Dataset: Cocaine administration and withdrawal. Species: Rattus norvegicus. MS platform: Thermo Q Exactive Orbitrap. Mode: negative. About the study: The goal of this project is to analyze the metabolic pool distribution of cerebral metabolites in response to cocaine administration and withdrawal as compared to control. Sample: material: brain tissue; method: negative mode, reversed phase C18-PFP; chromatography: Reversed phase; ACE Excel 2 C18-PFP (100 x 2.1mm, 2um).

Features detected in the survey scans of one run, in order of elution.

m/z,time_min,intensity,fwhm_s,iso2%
172.1,2.20,9.4e3,3,-
162.1,2.20,9.0e3,2,-
116.1,2.20,8.9e3,2,-
312.1,2.20,8.9e3,4,-
324.3,2.20,8.2e3,5,-
667.0,2.20,6.4e3,3,-
578.2,2.20,6.1e3,4,-
726.2,2.20,6.1e3,5,-
614.4,2.20,6.0e3,3,-
174.1,2.20,6.0e3,2,-
178.1,2.21,3.0e4,2,6
330.1,2.21,2.5e4,2,-
860.2,2.21,1.8e4,2,23
301.1,2.21,1.4e4,5,-
926.3,2.21,1.3e4,2,-
505.1,2.21,1.2e4,2,26
349.2,2.21,1.1e4,3,-
655.2,2.21,8.2e3,5,-
631.2,2.21,7.7e3,4,-
328.2,2.21,7.5e3,3,-
656.5,2.21,7.3e3,4,-
298.2,2.21,6.6e3,2,-
672.0,2.21,6.3e3,2,-
386.2,2.21,6.2e3,2,-
955.7,2.21,6.1e3,2,-
420.2,2.21,2.8e4,2,-
445.1,2.21,2.7e4,2,-
260.2,2.21,2.3e4,2,-
458.2,2.21,2.3e4,2,-
258.2,2.21,2.3e4,2,-
444.1,2.21,9.1e3,3,-
527.0,2.21,7.5e3,2,-
535.0,2.21,6.9e3,2,-
770.1,2.21,5.9e3,6,-
661.3,2.21,5.8e3,3,-
276.1,2.22,2.2e4,2,-
854.0,2.22,8.3e3,5,-
520.1,2.22,8.0e3,3,-
653.2,2.22,7.2e3,5,-
660.3,2.22,5.7e3,3,-
581.0,2.22,5.6e3,4,-
297.1,2.23,1.6e4,2,-
288.2,2.23,1.1e4,2,-
653.9,2.24,2.0e4,2,-
582.2,2.24,9.9e3,4,-
714.0,2.25,2.3e4,2,-
735.1,2.25,9.0e3,2,-
378.2,2.25,8.8e3,2,-
392.1,2.25,8.5e3,2,-
251.1,2.25,6.0e3,5,-
584.1,2.25,1.1e4,2,-
396.2,2.25,1.1e4,8,-
461.2,2.25,1.0e4,4,-
227.2,2.25,7.6e3,3,-
730.1,2.25,7.1e3,3,-
875.0,2.25,6.5e3,2,-
978.7,2.25,6.4e3,1,-
795.1,2.25,5.7e3,4,-
774.2,2.25,5.6e3,5,-
399.2,2.26,5.8e3,3,-
373.1,2.27,2.5e4,2,-
358.1,2.27,1.8e4,3,-
367.2,2.27,1.6e4,2,-
606.1,2.27,8.8e3,2,-
414.2,2.27,8.2e3,2,-
380.2,2.27,7.6e3,2,-
782.4,2.27,5.9e3,2,-
455.2,2.28,1.7e4,2,-
608.1,2.28,1.5e4,2,-
271.2,2.28,1.1e4,3,-
702.2,2.28,9.6e3,3,-
282.2,2.29,1.8e4,2,-
411.1,2.29,7.3e3,2,-
285.2,2.29,7.1e3,2,-
784.2,2.29,2.4e4,2,-
172.1,2.29,2.3e4,2,-
192.1,2.29,2.2e4,2,-
521.2,2.29,7.0e3,2,-
450.2,2.30,1.0e4,4,-
806.6,2.30,9.9e3,2,-
809.8,2.30,6.9e3,2,-
862.5,2.30,6.5e3,4,-
384.2,2.31,1.2e4,2,-
816.0,2.31,1.1e4,3,-
818.3,2.31,6.3e3,4,-
932.1,2.31,6.0e3,3,-
815.5,2.32,2.4e4,2,-
389.0,2.32,1.7e4,3,-
842.0,2.32,6.4e3,4,-
511.1,2.32,6.4e3,3,-
826.7,2.32,5.8e3,3,-
831.0,2.32,1.1e4,3,-
416.0,2.33,1.4e4,2,-
299.1,2.33,1.1e4,2,-
417.2,2.33,8.9e3,2,-
149.0,2.33,8.9e3,4,-
494.1,2.33,7.7e3,3,-
287.1,2.33,7.3e3,3,-
550.3,2.33,6.8e3,3,-
506.1,2.33,5.6e3,4,-
358.1,2.34,1.6e4,2,-
717.0,2.34,8.5e3,2,-
376.3,2.34,7.2e3,3,-
258.1,2.35,2.2e4,2,-
244.1,2.35,1.3e4,3,-
388.2,2.35,1.1e4,2,-
233.1,2.35,9.4e3,2,-
253.1,2.35,9.3e3,2,-
398.2,2.35,7.7e3,2,-
617.0,2.35,6.2e3,5,-
265.0,2.36,6.7e3,2,-
972.0,2.36,6.6e3,5,-
393.3,2.36,6.4e3,3,-
221.2,2.37,6.2e3,3,-
422.3,2.38,5.6e3,4,-
326.1,2.39,3.0e4,3,-
248.0,2.39,2.7e4,2,-
801.5,2.39,1.7e4,3,-
468.1,2.39,1.1e4,2,-
330.2,2.39,9.9e3,2,-
606.1,2.39,5.9e3,3,-
310.2,2.39,1.1e4,2,-
484.1,2.39,1.0e4,2,-
272.1,2.39,6.2e3,2,-
325.1,2.40,1.2e4,2,-
466.2,2.40,1.2e4,2,-
383.2,2.40,9.3e3,2,-
178.1,2.40,7.5e3,3,-
354.2,2.41,1.4e4,3,-
955.5,2.41,8.0e3,2,-
458.1,2.42,1.0e4,2,-
572.2,2.42,5.6e3,3,-
851.3,2.43,1.5e4,3,-
728.8,2.43,7.7e3,3,-
463.3,2.43,7.0e3,2,-
485.7,2.43,6.9e3,2,-
413.2,2.43,6.3e3,5,-
260.1,2.43,3.6e4,2,-
370.2,2.43,1.4e4,2,-
322.1,2.44,3.8e4,2,-
327.2,2.44,1.1e4,2,-
919.6,2.44,6.4e3,4,-
312.1,2.44,6.2e3,3,-
580.2,2.45,1.0e4,3,-
314.2,2.45,8.1e3,3,-
170.1,2.45,6.8e3,2,-
315.1,2.45,5.9e3,2,-
231.1,2.46,2.9e4,2,-
486.0,2.46,1.0e4,4,-
223.2,2.46,9.8e3,5,-
165.1,2.46,9.2e3,4,-
249.1,2.46,5.7e3,2,-
523.1,2.47,1.1e4,2,-
468.1,2.47,7.7e3,2,-
283.3,2.47,7.1e3,3,-
275.1,2.47,1.7e4,2,-
281.3,2.47,9.0e3,3,-
457.1,2.47,8.9e3,2,-
578.3,2.47,6.5e3,2,-
549.2,2.47,5.6e3,7,-
222.1,2.48,2.3e4,2,-
446.2,2.48,1.2e4,2,-
284.2,2.48,6.5e3,6,-
227.2,2.49,1.1e4,2,-
417.3,2.49,7.7e3,4,30
297.1,2.49,7.4e3,4,-
206.1,2.49,7.1e3,2,-
657.4,2.50,8.9e3,3,-
351.2,2.50,6.5e3,3,-
912.5,2.51,1.2e4,3,-
380.1,2.52,2.1e4,2,14
450.2,2.52,1.6e4,2,-
245.1,2.53,1.5e4,2,-
833.7,2.53,1.1e4,3,-
405.1,2.53,8.0e3,4,-
954.6,2.53,6.9e3,4,-
748.5,2.53,6.0e3,4,-
823.2,2.54,2.4e4,3,-
822.4,2.54,1.6e4,3,-
856.5,2.55,5.9e3,5,-
221.1,2.55,1.8e4,2,-
126.1,2.55,1.6e4,2,-
661.5,2.55,7.4e3,3,-
549.3,2.55,5.8e3,2,-
462.2,2.56,5.8e3,2,-
144.1,2.57,2.0e4,2,-
989.8,2.57,1.2e4,2,-
427.2,2.57,8.7e3,4,-
214.1,2.57,7.3e3,3,-
389.2,2.58,1.4e4,2,-
729.0,2.58,9.3e3,2,-
576.2,2.58,1.6e4,4,-
751.6,2.58,9.0e3,3,-
302.1,2.59,1.2e4,2,-
372.2,2.59,8.0e3,3,-
259.1,2.59,7.4e3,2,-
373.2,2.60,1.1e4,2,-
215.2,2.60,1.0e4,3,-
453.7,2.60,9.2e3,3,-
265.1,2.60,8.5e3,2,-
478.2,2.60,7.6e3,4,-
840.3,2.60,6.3e3,6,-
534.2,2.60,6.0e3,7,-
206.6,2.61,8.5e3,3,-
453.3,2.61,7.3e3,5,-
839.5,2.61,6.9e3,3,-
923.5,2.61,5.9e3,3,-
829.0,2.62,2.8e4,2,19
436.2,2.62,2.1e4,3,12
851.3,2.62,2.0e4,3,24
512.0,2.62,1.1e4,3,-
454.1,2.62,7.6e3,6,-
271.2,2.62,1.5e4,3,-
858.2,2.62,1.3e4,2,-
873.2,2.62,6.8e3,4,-
948.7,2.62,5.8e3,2,-
751.1,2.63,2.4e4,2,-
762.2,2.63,9.9e3,3,-
500.4,2.63,6.3e3,3,-
859.7,2.63,5.7e3,4,-
194.1,2.64,2.0e4,2,-
754.8,2.64,1.9e4,4,-
411.1,2.64,1.6e4,2,-
214.1,2.64,8.9e3,2,-
664.6,2.64,7.6e3,1,-
195.0,2.64,7.3e3,1,-
814.0,2.64,6.4e3,3,-
803.2,2.64,6.0e3,3,-
826.2,2.64,6.0e3,4,-
869.8,2.64,5.9e3,5,-
610.2,2.64,5.7e3,4,-
755.1,2.65,2.9e4,2,-
275.1,2.65,2.7e4,2,-
288.2,2.65,2.7e4,2,-
226.2,2.65,1.2e4,7,-
503.2,2.65,7.0e3,5,-
766.1,2.65,6.3e3,3,-
330.3,2.65,6.0e3,2,-
804.3,2.66,6.4e3,4,-
123.0,2.66,5.7e3,2,-
886.9,2.66,9.6e3,2,-
915.3,2.66,6.7e3,5,-
819.4,2.67,8.9e3,3,-
342.2,2.68,6.5e3,3,-
261.1,2.68,5.7e3,2,-
932.8,2.69,6.9e3,2,-
761.1,2.70,9.5e3,3,-
562.2,2.70,8.8e3,3,-
933.4,2.70,6.9e3,5,-
932.2,2.70,5.6e3,4,-
922.7,2.70,5.6e3,4,-
229.2,2.70,8.7e3,2,-
271.2,2.71,1.5e4,2,-
473.0,2.71,1.1e4,1,-
916.7,2.72,1.3e4,3,-
373.2,2.72,1.0e4,2,-
468.2,2.72,8.5e3,2,-
571.3,2.72,5.9e3,2,-
399.5,2.73,2.3e4,2,-
471.3,2.73,1.1e4,2,-
684.0,2.73,5.7e3,3,-
837.2,2.73,2.8e4,2,-
828.9,2.74,2.4e4,2,13
436.1,2.74,1.8e4,3,-
851.1,2.74,1.3e4,2,-
839.3,2.74,1.3e4,2,-
355.2,2.74,1.0e4,3,-
859.3,2.74,9.2e3,3,-
853.2,2.74,8.9e3,1,-
417.3,2.74,7.3e3,3,-
383.2,2.74,6.4e3,4,-
206.6,2.74,6.2e3,4,-
800.3,2.75,1.2e4,4,-
587.8,2.75,1.2e4,3,-
304.1,2.75,6.7e3,2,-
655.4,2.76,1.4e4,2,-
601.6,2.76,7.4e3,3,-
286.2,2.76,7.2e3,2,-
378.1,2.77,2.9e4,2,-
380.2,2.77,2.4e4,2,-
780.6,2.77,1.8e4,2,-
242.1,2.77,1.6e4,2,-
372.3,2.77,6.0e3,4,-
631.3,2.77,5.7e3,5,-
823.2,2.77,3.7e4,2,-
229.2,2.77,2.1e4,2,-
845.2,2.77,1.1e4,4,-
520.2,2.77,1.1e4,3,-
498.1,2.77,9.8e3,4,-
848.2,2.77,7.6e3,2,-
460.2,2.77,6.9e3,2,-
207.1,2.77,6.4e3,5,-
867.1,2.77,5.8e3,5,-
230.2,2.78,1.9e4,2,-
462.2,2.78,6.8e3,6,-
847.2,2.78,6.6e3,2,-
969.5,2.80,7.8e3,4,-
323.2,2.80,5.8e3,2,-
370.2,2.80,5.6e3,2,-
389.2,2.80,8.9e3,2,-
305.1,2.80,8.6e3,2,17
388.1,2.80,6.0e3,2,-
410.3,2.82,1.8e4,2,-
736.3,2.82,9.7e3,2,-
413.4,2.82,9.7e3,2,-
265.2,2.83,6.7e3,2,-
962.8,2.83,5.7e3,3,-
379.2,2.84,1.8e4,2,-
263.1,2.84,1.5e4,2,-
764.0,2.84,8.5e3,3,-
229.2,2.84,6.6e3,2,-
750.1,2.84,6.5e3,3,-
738.8,2.84,1.4e4,3,-
606.7,2.84,9.5e3,2,-
359.1,2.84,9.3e3,2,-
608.1,2.84,6.0e3,2,-
574.1,2.85,1.0e4,2,-
515.5,2.85,9.2e3,4,-
940.2,2.85,6.1e3,4,-
522.2,2.86,7.9e3,5,-
543.4,2.87,1.3e4,2,-
300.3,2.87,5.6e3,3,-
206.0,2.88,1.8e4,2,-
699.1,2.88,1.2e4,3,-
340.2,2.88,7.3e3,2,-
465.2,2.88,5.7e3,3,-
336.1,2.89,3.1e4,2,15
494.4,2.89,6.8e3,2,-
388.1,2.89,6.5e3,3,-
870.3,2.89,6.2e3,4,-
858.9,2.90,2.2e4,1,-
330.1,2.90,1.6e4,2,-
860.2,2.90,1.3e4,1,-
329.3,2.90,1.1e4,3,-
354.3,2.90,1.0e4,2,-
441.2,2.90,8.1e3,2,-
497.1,2.90,7.8e3,2,-
267.2,2.90,7.4e3,5,-
440.2,2.90,7.0e3,3,-
944.1,2.90,6.4e3,3,-
355.2,2.90,6.4e3,2,-
786.3,2.90,6.2e3,5,-
344.2,2.90,6.2e3,2,-
919.3,2.90,5.9e3,3,-
977.2,2.90,5.8e3,3,-
167.1,2.90,5.7e3,6,-
843.1,2.90,3.1e4,2,-
328.3,2.90,3.0e4,2,-
841.0,2.90,2.8e4,2,-
838.9,2.90,2.2e4,2,-
748.7,2.90,2.0e4,2,-
183.1,2.90,1.6e4,3,-
495.2,2.90,1.3e4,2,-
428.2,2.90,1.3e4,2,-
960.2,2.90,1.1e4,5,-
905.0,2.90,1.0e4,3,-
692.0,2.90,9.9e3,2,-
980.9,2.90,9.4e3,3,-
332.2,2.90,9.4e3,2,-
510.2,2.90,9.1e3,4,-
906.4,2.90,8.9e3,3,-
638.1,2.90,8.5e3,3,-
279.2,2.90,8.1e3,2,-
502.2,2.90,8.0e3,2,-
512.3,2.90,7.7e3,2,-
285.2,2.90,7.7e3,2,-
552.0,2.90,7.6e3,2,-
429.3,2.90,7.0e3,2,-
555.1,2.90,7.0e3,3,-
972.2,2.90,6.8e3,3,-
342.3,2.90,6.4e3,2,-
939.0,2.90,6.3e3,3,-
553.1,2.90,6.0e3,3,-
997.1,2.90,6.0e3,4,-
926.3,2.90,5.7e3,5,-
640.0,2.91,2.8e4,2,-
641.9,2.91,2.3e4,2,-
282.1,2.91,1.3e4,3,-
914.7,2.91,1.2e4,2,-
862.4,2.91,1.1e4,2,-
884.6,2.91,1.1e4,4,-
125.0,2.91,1.0e4,1,-
415.2,2.91,9.8e3,2,-
509.3,2.91,9.3e3,2,-
519.3,2.91,9.2e3,2,-
634.1,2.91,8.9e3,3,-
296.1,2.91,8.5e3,2,-
318.1,2.91,8.4e3,3,-
456.2,2.91,7.9e3,2,-
283.3,2.91,7.7e3,6,-
643.9,2.91,7.6e3,3,-
857.2,2.91,7.4e3,3,-
261.1,2.91,7.3e3,2,-
920.2,2.91,7.0e3,5,-
437.2,2.91,6.9e3,3,-
864.9,2.91,6.9e3,4,-
557.2,2.91,6.9e3,4,-
480.3,2.91,6.8e3,4,-
319.2,2.91,6.7e3,3,-
965.9,2.91,6.7e3,3,-
